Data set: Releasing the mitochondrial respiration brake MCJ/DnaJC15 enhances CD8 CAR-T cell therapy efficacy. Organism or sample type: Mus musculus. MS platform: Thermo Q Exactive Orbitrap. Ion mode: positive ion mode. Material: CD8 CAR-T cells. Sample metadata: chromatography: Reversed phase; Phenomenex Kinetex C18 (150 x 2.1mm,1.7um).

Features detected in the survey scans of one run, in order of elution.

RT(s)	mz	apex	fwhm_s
151	551.395	2.5e5	2
151	530.348	2.0e5	2
151	419.277	1.9e5	2
151	485.290	1.1e5	2
151	507.272	1.0e5	2
151	486.379	9.4e4	3
151	690.482	8.3e4	4
151	530.405	6.0e4	2
151	503.356	5.8e4	2
151	553.873	5.3e4	2
152	202.078	9.8e5	5
152	370.295	1.0e5	2
152	668.469	9.2e4	5
152	459.329	8.1e4	3
152	398.327	4.1e4	2
152	454.374	3.0e5	3
152	442.353	7.6e4	3
152	375.251	6.5e4	3
152	532.363	4.4e4	2
152	415.303	1.5e5	2
152	415.325	7.2e4	3
153	507.369	4.0e5	2
153	410.348	3.3e5	3
153	529.382	2.5e5	3
153	646.456	1.4e5	5
153	509.847	9.7e4	2
153	438.379	4.3e4	2
153	648.934	4.2e4	4
153	366.321	3.4e5	2
153	349.295	1.0e5	2
153	90.008	6.1e4	3
153	626.920	4.5e4	5
153	89.507	1.2e6	7
153	102.128	6.0e5	10
153	371.277	1.9e5	2
153	602.430	1.8e5	6
153	624.442	1.6e5	4
153	487.834	1.5e5	3
153	394.353	8.9e4	2
153	531.860	7.5e4	3
153	485.356	5.1e5	2
153	322.295	2.6e5	2
153	327.251	2.3e5	3
153	305.269	1.6e5	3
153	350.327	1.2e5	3
153	510.348	6.2e4	2
153	336.311	6.2e4	3
153	581.420	4.8e4	5
153	325.358	4.3e4	5
153	463.131	4.0e4	2
154	463.343	6.3e5	3
154	83.061	5.5e5	1
154	99.055	3.3e5	1
154	124.087	2.7e5	1
154	465.820	2.2e5	3
154	604.907	5.2e4	5
154	283.224	5.3e4	3
154	865.629	4.8e4	2
154	538.868	8.4e4	5
155	441.330	5.2e5	3
155	536.390	2.8e5	6
155	443.807	2.3e5	3
155	580.416	2.0e5	5
155	582.894	6.7e4	7
155	432.816	4.8e4	2
155	270.279	9.0e5	2
155	154.990	4.6e5	5
155	820.600	2.0e5	2
155	864.626	8.5e4	3
155	158.003	6.5e4	6
155	782.522	6.3e4	3
155	825.556	3.8e4	2
155	89.507	1.1e6	4
155	182.985	7.8e5	6
155	514.377	3.3e5	5
155	558.403	2.4e5	6
155	421.794	1.4e5	3
155	539.370	6.4e4	4
155	286.310	5.7e4	6
155	228.232	4.7e4	3
156	776.577	1.6e5	2
156	560.881	7.0e4	5
156	537.393	5.5e4	6
156	83.061	4.7e5	1
156	99.055	3.4e5	1
156	124.087	2.7e5	1
156	781.529	6.9e4	2
156	419.316	4.6e4	2
156	70.065	4.4e4	5
157	732.548	5.5e5	3
157	492.364	3.6e5	5
157	87.064	2.8e5	5
157	737.503	8.5e4	3
157	495.343	6.1e4	5
157	515.380	5.7e4	6
157	473.330	5.7e4	4
157	688.521	9.6e5	2
157	372.347	2.0e5	5
157	693.476	1.4e5	2
157	516.855	8.6e4	5
157	76.503	4.6e4	2
157	832.582	4.4e4	27
157	214.180	4.7e4	2
157	649.450	2.0e5	3
157	672.526	3.9e4	2
158	111.092	2.3e5	1
158	113.108	1.6e5	2
158	71.611	7.5e4	3
158	167.129	5.5e4	2
158	605.424	2.4e5	3
158	99.055	4.3e5	1
158	124.087	4.2e5	3
158	66.719	1.1e5	2
158	123.079	9.6e4	1
158	163.098	8.5e4	4
158	83.061	5.0e5	1
158	113.071	4.5e5	2
158	628.500	4.8e4	3
158	242.212	4.2e4	3
159	387.310	5.4e4	2
159	392.314	4.8e4	3
159	790.591	4.1e4	4
159	561.397	3.4e5	3
159	584.474	7.2e4	3
159	151.096	5.4e4	2
159	228.196	4.4e4	3
160	402.321	2.6e5	2
160	540.447	1.1e5	2
160	338.342	1.0e5	7
160	326.378	8.8e5	6
160	83.060	7.0e5	1
160	517.371	4.0e5	2
160	99.055	3.9e5	1
160	87.064	2.7e5	4
160	407.277	2.1e5	2
160	430.353	1.6e5	2
160	202.078	1.0e6	7
160	473.345	6.2e5	3
160	496.421	1.7e5	3
160	782.521	6.5e4	5
160	451.363	5.3e4	2
160	67.042	1.0e5	66
161	497.424	5.4e4	3
161	429.319	8.7e5	4
161	385.293	8.2e5	3
161	102.128	5.3e5	1
161	408.368	3.7e5	3
161	452.395	2.6e5	4
161	407.337	1.2e5	3
161	86.953	6.0e5	15
161	113.071	5.3e5	1
161	363.311	3.7e5	3
161	416.374	2.9e5	6
161	494.841	1.1e5	3
161	493.367	7.3e4	2
161	783.621	4.2e4	14
161	791.540	3.7e4	39
162	336.311	6.1e5	3
162	341.266	4.6e5	3
162	87.092	3.7e5	3
162	128.118	3.2e5	4
162	364.342	2.7e5	3
162	126.103	2.2e5	4
162	111.092	2.2e5	1
162	153.113	1.7e5	2
162	163.098	1.4e5	2
162	112.087	1.4e5	4
162	113.108	1.3e5	1
162	155.129	1.2e5	2
162	101.071	1.1e5	1
162	167.129	8.0e4	1
162	179.093	7.2e4	1
162	99.092	6.9e4	4
162	169.145	6.8e4	1
162	165.113	6.0e4	2
162	70.065	5.0e4	2
162	161.082	4.7e4	2
162	101.108	4.4e4	3
162	148.087	3.9e4	2
162	114.103	3.8e4	2
162	319.284	3.3e5	3
162	122.071	7.6e4	2
162	202.078	1.0e6	4
162	470.351	4.6e5	3
162	336.326	1.0e5	5
162	529.706	4.9e4	2
163	102.128	5.6e5	2
163	110.071	1.6e5	4
163	472.828	1.4e5	3
163	136.087	5.4e4	2
163	96.068	5.0e4	2
163	131.082	3.9e4	4
163	86.079	3.8e4	2
163	83.061	6.3e5	1
163	448.337	3.5e5	3
163	450.815	1.6e5	3
163	101.071	1.3e5	1
163	97.076	1.1e5	4
163	765.054	4.3e4	8
163	109.076	3.9e4	3
163	125.107	3.9e4	4
163	124.087	9.5e5	1
163	113.071	7.5e5	1
163	99.055	7.5e5	1
163	123.079	2.4e5	1
163	140.082	2.1e5	2
163	174.128	1.7e5	102
163	95.061	8.1e4	1
163	98.071	5.4e4	2
163	176.106	4.3e4	1
163	82.053	4.0e4	32
163	275.258	3.9e4	3
163	107.061	3.7e4	2
164	297.240	8.8e4	3
164	878.642	5.1e4	3
164	449.341	5.1e4	3
164	834.617	1.2e5	3
164	402.321	2.3e5	4
164	430.353	1.4e5	3
165	407.277	1.8e5	3
165	790.590	1.7e5	2
165	428.802	1.0e5	3
165	719.503	5.6e4	2
165	795.544	3.8e4	3
166	202.078	9.7e5	3
166	352.321	3.7e5	3
166	746.563	3.7e5	3
166	697.490	8.0e4	2
166	300.290	4.8e4	3
166	284.331	6.4e5	9
166	102.128	5.6e5	4
166	87.064	2.8e5	5
166	374.303	1.6e5	3
166	397.379	7.8e4	3
166	751.518	6.0e4	3
166	783.620	3.9e4	6
166	342.337	4.7e4	6
166	702.537	5.7e5	3
166	675.477	9.2e4	3
166	707.492	8.7e4	2
167	658.511	7.7e5	3
167	653.464	1.1e5	3
167	664.469	4.0e4	3
167	73.168	3.7e4	3
167	409.292	4.1e4	4
167	631.450	1.4e5	3
167	663.466	1.0e5	3
168	83.061	3.9e5	1
168	99.055	2.5e5	1
168	124.087	2.4e5	2
168	111.092	1.2e5	1
168	614.484	1.1e6	3
168	619.440	1.2e5	3
168	68.276	5.5e4	3
168	611.915	5.0e4	3
168	378.330	4.3e4	4
168	633.928	4.1e4	3
168	399.308	4.1e5	6
168	598.489	4.4e4	2
169	394.353	1.2e6	5
169	202.078	9.6e5	2
169	422.384	2.3e5	6
169	377.326	2.3e5	6
169	587.424	2.2e5	3
169	575.413	1.9e5	3
169	609.437	1.7e5	3
169	589.902	8.2e4	2
169	151.096	7.7e4	3
169	356.285	7.4e4	7
169	612.417	4.1e4	2
169	378.358	2.2e5	6
169	531.387	2.0e5	3
169	442.389	1.1e5	8
169	526.432	1.2e6	3
169	83.061	3.6e5	1
169	99.055	3.0e5	1
169	124.087	2.7e5	1
169	554.463	5.3e4	3
170	350.327	4.8e5	6
170	355.282	3.2e5	7
170	565.411	3.0e5	3
170	567.889	7.1e4	3
170	165.113	3.9e4	5
170	87.064	2.5e5	1
170	482.405	1.2e6	3
170	487.361	3.2e5	3
170	510.437	8.3e4	3
170	532.391	6.2e4	3
170	545.876	1.3e5	3
170	782.522	5.9e4	2
170	568.390	5.8e4	2
170	554.176	5.6e4	2
170	421.352	4.0e4	4
171	438.379	9.4e5	7
171	83.061	7.3e5	1
171	113.071	5.9e5	1
171	99.055	4.8e5	1
171	443.334	4.4e5	7
171	124.087	3.9e5	1
171	111.092	1.5e5	2
171	101.071	1.2e5	1
171	123.079	1.2e5	3
171	466.410	1.0e5	7
171	95.061	7.0e4	1
171	450.379	4.1e4	3
171	202.078	9.8e5	6
171	543.398	4.1e5	3
171	521.886	3.0e5	3
171	523.862	1.5e5	3
172	521.385	5.2e5	3
172	124.087	2.3e5	1
172	352.321	1.1e5	4
172	101.071	8.5e4	1
172	535.401	5.1e4	1
172	374.303	4.1e4	3
172	113.071	4.1e5	1
172	83.061	3.5e5	1
172	501.849	2.2e5	3
172	524.364	5.7e4	2
172	161.082	5.7e4	3
172	782.607	4.5e4	4
172	513.387	4.1e4	3
173	499.372	7.7e5	3
173	87.064	2.6e5	6
173	819.573	3.9e4	8
173	783.620	3.9e4	7
173	477.358	9.2e5	3
173	479.836	3.1e5	3
173	502.351	1.3e5	3
173	85.076	7.3e5	2
173	113.071	6.2e5	1
173	99.055	5.4e5	1
173	83.061	5.2e5	1
173	124.087	4.9e5	1
173	87.092	3.7e5	2
173	126.103	1.8e5	2
173	163.098	1.6e5	3
173	111.092	1.5e5	1
173	112.087	9.4e4	2
173	99.092	7.4e4	2
173	167.129	6.2e4	2
173	155.129	6.0e4	7
173	179.093	5.7e4	2
173	165.113	4.7e4	2
173	169.145	3.9e4	4
173	936.684	3.7e4	3
173	468.845	3.9e4	2
174	455.345	7.5e5	3
174	130.159	3.5e5	29
174	457.823	3.3e5	3
174	333.300	1.6e5	7
174	110.522	1.3e5	12
174	446.832	5.3e4	3
174	460.301	3.9e4	3
174	491.374	3.7e4	4
174	892.658	9.9e4	3
175	848.631	2.2e5	3
175	433.332	6.9e4	3
175	85.076	8.0e5	1
175	83.061	4.9e5	1
175	113.071	3.8e5	1
175	124.087	3.6e5	1
175	111.092	2.3e5	1
175	435.810	2.2e5	3
175	113.108	1.4e5	1
175	153.113	1.0e5	2
175	101.071	9.6e4	1
175	74.060	5.1e4	1
175	149.082	3.7e4	1
175	99.055	3.7e5	1
176	809.561	8.2e4	3
176	438.288	4.1e4	3
176	804.604	3.8e5	3
176	86.953	5.0e5	3
176	256.264	2.0e5	3
177	87.064	2.3e5	3
177	360.363	1.7e5	8
177	765.534	1.0e5	3
177	83.061	7.0e5	1
177	99.055	6.4e5	1
177	113.071	6.3e5	1
177	124.087	4.9e5	1
177	123.079	1.5e5	2
177	111.092	1.3e5	1
177	101.071	1.2e5	1
177	682.485	4.5e4	3
177	202.078	9.6e5	2
177	721.508	1.1e5	3
177	718.558	8.3e4	3
178	83.061	3.3e5	1
178	124.087	2.2e5	2
178	111.092	9.9e4	1
178	101.071	6.3e4	1
178	385.379	5.4e4	10
178	79.617	4.1e4	3
178	716.552	8.3e5	3
178	282.279	6.9e4	6
178	722.511	5.9e4	3
178	99.055	2.8e5	1
179	672.526	1.3e6	3
